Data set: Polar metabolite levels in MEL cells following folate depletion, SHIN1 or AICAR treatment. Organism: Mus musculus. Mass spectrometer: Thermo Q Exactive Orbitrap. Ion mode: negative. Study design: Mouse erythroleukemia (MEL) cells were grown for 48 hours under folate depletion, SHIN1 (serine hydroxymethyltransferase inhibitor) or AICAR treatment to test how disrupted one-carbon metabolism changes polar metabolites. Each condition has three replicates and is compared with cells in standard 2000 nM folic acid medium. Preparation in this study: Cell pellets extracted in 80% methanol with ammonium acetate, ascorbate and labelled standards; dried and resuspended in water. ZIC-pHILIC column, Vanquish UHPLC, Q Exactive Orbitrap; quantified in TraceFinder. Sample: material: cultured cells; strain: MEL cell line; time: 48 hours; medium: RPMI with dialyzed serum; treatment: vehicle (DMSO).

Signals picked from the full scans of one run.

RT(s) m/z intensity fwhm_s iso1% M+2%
104 842.559 1.9e5 19 - -
104 313.078 1.9e5 17 - -
104 425.257 1.3e5 10 - -
104 788.524 1.3e5 14 - -
104 421.226 1.2e5 11 25 -
104 392.760 1.2e5 16 48 -
104 529.304 1.0e5 13 - -
104 378.745 1.0e5 13 59 -
104 365.737 8.9e4 16 53 -
104 740.326 8.1e4 10 - -
104 321.210 6.5e4 11 - -
104 300.177 6.4e4 9 - -
104 534.488 6.3e4 10 - -
104 311.974 6.1e4 19 - -
105 353.200 9.1e5 11 17 5
105 397.226 5.9e5 11 18 -
105 536.504 3.6e5 16 42 -
105 738.510 3.4e5 22 49 -
105 441.252 2.8e5 13 29 -
105 816.542 1.9e5 19 67 -
105 485.278 1.6e5 13 35 -
105 866.559 1.3e5 16 49 -
105 311.295 1.1e5 13 - -
105 832.573 1.1e5 32 - -
105 776.554 1.1e5 22 - -
105 329.191 9.3e4 23 - -
105 449.249 8.6e4 12 36 -
105 279.163 8.3e4 11 - -
105 278.165 7.7e4 7 - -
105 661.445 6.8e4 14 - -
105 395.389 6.7e4 16 - -
105 469.283 6.4e4 16 - -
105 337.311 6.2e4 14 - -
107 435.957 5.2e5 10 - -
107 844.575 4.0e5 24 57 -
107 868.574 2.4e5 16 38 -
107 722.515 1.9e5 22 50 -
107 689.476 1.5e5 14 36 -
107 388.155 1.2e5 11 - -
107 243.123 1.0e5 13 - -
107 698.515 9.0e4 40 - -
107 483.272 7.2e4 6 - -
107 509.288 6.5e4 13 - -
107 828.578 6.2e4 30 - -
107 895.592 6.1e4 13 - -
107 255.245 6.0e4 10 - -
108 790.526 5.7e5 16 43 -
108 297.153 5.6e5 11 17 -
108 341.306 4.3e5 14 20 -
108 343.321 3.5e5 16 31 -
108 253.217 3.5e5 20 - -
108 778.563 3.2e5 37 51 -
108 644.600 3.1e5 16 55 -
108 766.530 2.6e5 39 42 -
108 218.986 2.5e5 11 - -
108 291.199 1.9e5 11 - -
108 864.574 1.8e5 29 25 -
108 618.584 1.6e5 17 53 -
108 700.531 1.5e5 69 - -
108 436.244 1.4e5 13 - -
108 804.542 1.3e5 14 40 -
108 892.572 1.3e5 14 68 -
108 714.510 1.2e5 29 37 -
108 571.166 1.2e5 13 - -
108 640.401 1.1e5 9 34 -
108 778.527 1.1e5 22 40 -
108 870.590 1.1e5 22 38 -
108 311.099 1.1e5 10 - -
108 79.957 1.1e5 7 - -
108 840.544 1.1e5 17 52 -
108 843.562 1.0e5 17 - -
108 830.593 1.0e5 36 42 -
108 671.466 9.1e4 29 - -
108 688.494 8.8e4 27 - -
108 564.536 8.2e4 14 43 -
108 305.215 7.7e4 13 - -
108 74.737 7.4e4 7 - -
108 645.450 7.2e4 24 - -
108 789.553 7.2e4 27 - -
108 743.544 6.7e4 27 - -
108 417.358 6.5e4 13 - -
108 697.483 6.3e4 22 57 -
110 315.290 8.0e5 16 23 -
110 280.952 6.3e5 7 - -
110 369.980 5.1e5 9 - -
110 389.327 3.3e5 14 27 -
110 277.184 2.6e5 10 - -
110 804.579 2.4e5 37 - -
110 724.531 1.4e5 29 - -
110 716.526 1.3e5 37 - -
110 269.248 1.3e5 14 - -
110 750.547 1.2e5 32 49 -
110 352.322 8.7e4 13 - -
110 415.343 8.6e4 16 - -
110 279.127 7.1e4 7 - -
110 260.945 6.8e4 6 - -
110 343.170 6.8e4 11 - -
111 227.201 6.7e5 13 15 -
111 390.239 2.2e5 11 - -
111 241.217 2.1e5 13 - -
111 196.984 1.5e5 13 - -
111 297.243 1.0e5 11 - -
111 447.134 1.0e5 11 - -
111 279.232 9.8e4 19 - -
111 632.600 9.3e4 23 51 -
111 303.233 7.1e4 26 - -
111 185.082 6.4e4 12 - -
113 239.059 8.2e5 12 - -
113 303.144 4.5e5 10 18 -
113 223.028 2.5e5 13 - -
113 299.258 2.2e5 12 22 -
113 277.144 1.9e5 12 - -
113 806.557 1.6e5 36 49 -
113 248.079 1.1e5 13 - -
113 269.131 7.8e4 7 - -
113 437.239 7.3e4 13 - -
113 699.497 6.9e4 49 - -
113 254.220 6.8e4 19 - -
114 646.615 5.3e5 29 48 13
114 309.025 4.8e5 9 17 -
114 205.159 4.0e5 16 17 -
114 168.989 3.7e5 7 - -
114 271.227 1.6e5 14 - -
114 212.979 1.4e5 7 - -
114 291.124 1.4e5 14 57 -
114 524.298 1.3e5 17 32 -
114 805.582 1.2e5 36 - -
114 621.306 1.1e5 17 27 -
114 742.541 1.1e5 43 - -
114 240.058 1.0e5 13 - -
114 241.056 8.6e4 12 - -
114 269.211 8.5e4 12 - -
114 257.175 7.8e4 10 - -
114 236.105 6.8e4 27 - -
114 833.577 6.2e4 24 - -
115 219.175 2.9e5 19 15 -
115 299.201 2.0e5 10 - -
115 213.186 1.3e5 12 - -
115 374.073 1.1e5 9 - -
115 301.217 8.2e4 14 - -
115 221.131 7.5e4 9 - -
117 269.139 3.8e5 9 18 -
117 193.090 2.5e5 9 - -
117 221.154 1.2e5 33 - -
117 447.095 8.6e4 9 - -
117 463.089 7.3e4 7 - -
118 185.154 5.3e5 10 11 -
118 599.320 5.2e5 20 30 -
118 597.304 3.8e5 17 33 -
118 407.083 1.8e5 10 - -
118 522.283 1.2e5 19 - -
118 709.612 1.1e5 25 49 -
118 211.134 8.3e4 10 - -
118 239.096 6.8e4 9 - -
118 619.290 6.6e4 16 - -
118 464.314 6.4e4 20 - -
120 282.207 5.0e5 10 17 -
120 582.341 4.3e5 19 31 -
120 242.030 3.8e5 7 - -
120 226.181 2.7e5 20 17 -
120 253.144 2.3e5 9 - -
120 496.267 2.3e5 16 24 -
120 435.095 1.7e5 14 - -
120 478.293 1.4e5 16 29 -
120 436.283 9.1e4 14 - -
120 197.154 8.6e4 12 - -
120 235.121 6.9e4 59 - -
120 213.149 6.8e4 13 - -
120 215.128 6.7e4 7 - -
121 584.357 2.7e5 20 26 -
121 263.139 1.5e5 10 - -
121 331.030 1.3e5 9 - -
121 282.025 1.3e5 10 - -
121 467.277 1.2e5 20 37 -
121 481.748 9.3e4 33 - -
121 763.564 8.9e4 33 - -
121 153.092 8.3e4 12 - -
121 726.546 7.4e4 53 - -
121 106.041 6.9e4 7 - -
123 166.040 6.6e5 7 - -
123 254.030 4.5e5 9 - -
123 149.009 4.2e5 9 - -
123 498.289 3.3e5 13 33 -
123 542.345 2.3e5 16 32 -
123 273.025 2.2e5 10 - -
123 155.107 1.8e5 10 - -
123 409.236 1.8e5 17 22 -
123 433.079 1.6e5 10 - -
123 571.289 1.2e5 17 - -
123 268.191 1.2e5 10 - -
123 197.049 1.1e5 6 - -
123 452.278 1.0e5 17 - -
123 435.251 1.0e5 22 - -
123 296.041 8.4e4 20 - -
123 568.362 8.2e4 17 - -
123 270.207 7.8e4 7 - -
123 494.253 7.7e4 25 - -
123 228.196 7.2e4 7 - -
124 243.014 8.2e5 9 9 -
124 255.014 2.1e5 9 - -
